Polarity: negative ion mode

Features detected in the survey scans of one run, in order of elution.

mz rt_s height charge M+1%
243.062 54 1.8e1 - -
168.889 54 1.2e1 - -
1255.055 58 3.1e1 - -
514.962 58 2.7e1 - -
974.945 58 2.4e1 - -
211.903 59 1.7e1 - -
784.041 59 1.4e1 - -
800.783 59 1.0e1 - -
700.975 60 2.3e1 - -
116.930 60 2.0e1 - -
226.799 60 1.8e1 - -
168.892 60 1.7e1 - -
609.929 61 1.7e1 - -
251.942 61 1.4e1 - -
617.959 61 2.7e1 - -
162.945 61 1.0e1 - -
531.925 61 8.1e0 - -
700.812 62 1.9e1 - -
496.979 62 8.1e0 - -
337.071 62 1.9e1 - -
764.852 62 1.5e1 - -
195.912 62 9.1e0 - -
129.019 63 1.3e1 - -
383.776 63 2.4e1 - -
495.981 63 2.2e1 - -
323.890 64 2.1e1 - -
134.865 64 1.6e1 - -
700.799 64 1.6e1 - -
288.810 64 1.5e1 - -
839.053 64 6.1e0 - -
380.047 65 2.1e1 - -
328.815 65 7.7e0 - -
345.911 65 2.7e1 - -
643.172 65 2.0e1 - -
547.997 65 1.4e1 - -
618.968 65 1.1e1 - -
561.044 65 4.1e0 - -
340.911 66 7.1e0 - -
152.895 67 2.8e1 - -
116.927 67 2.8e1 - -
439.080 67 1.4e1 - -
384.769 67 1.1e1 - -
341.901 67 5.1e0 - -
230.852 68 1.3e1 - -
183.017 68 1.2e1 - -
162.894 68 9.1e0 - -
146.043 68 6.1e0 - -
535.042 70 1.9e1 - -
323.023 70 1.8e1 - -
132.867 71 1.3e1 - -
341.915 71 4.1e0 - -
132.872 71 1.3e1 - -
325.904 71 1.2e1 - -
696.072 71 3.0e0 - -
173.009 72 1.3e1 - -
417.940 72 1.9e1 - -
115.002 73 2.9e1 - -
142.999 73 2.5e1 - -
399.937 73 1.5e1 - -
557.940 73 1.1e1 - -
333.058 73 4.1e0 - -
103.921 74 1.3e1 - -
152.899 75 2.8e1 - -
115.921 75 6.1e0 - -
183.011 75 1.2e1 - -
782.191 76 6.1e0 - -
781.217 76 2.6e1 - -
156.899 76 7.1e0 - -
122.896 77 8.1e0 - -
159.895 77 8.1e0 - -
323.018 77 9.1e0 - -
604.904 78 1.1e1 - -
119.034 78 6.1e0 - -
424.343 78 3.0e0 - -
540.058 79 9.1e0 - -
200.940 79 4.1e0 - -
116.928 80 3.0e1 - -
608.877 80 8.1e0 - -
742.107 80 6.1e0 - -
436.045 81 3.0e1 - -
354.069 81 1.5e1 - -
494.910 81 9.1e0 - -
513.872 81 3.0e0 - -
167.021 82 2.5e1 - -
181.058 83 6.6e0 - -
115.002 84 4.1e0 - -
330.043 84 3.0e1 - -
346.031 84 2.2e1 - -
458.909 84 9.5e0 - -
494.927 84 7.9e0 - -
145.929 84 4.1e0 - -
183.016 85 1.6e1 - -
404.043 86 2.8e1 - -
232.953 86 1.2e1 - -
331.039 86 9.1e0 - -
663.080 86 6.1e0 - -
709.050 86 5.1e0 - -
707.034 86 1.5e1 - -
665.079 86 1.1e1 - -
720.988 86 1.1e1 - -
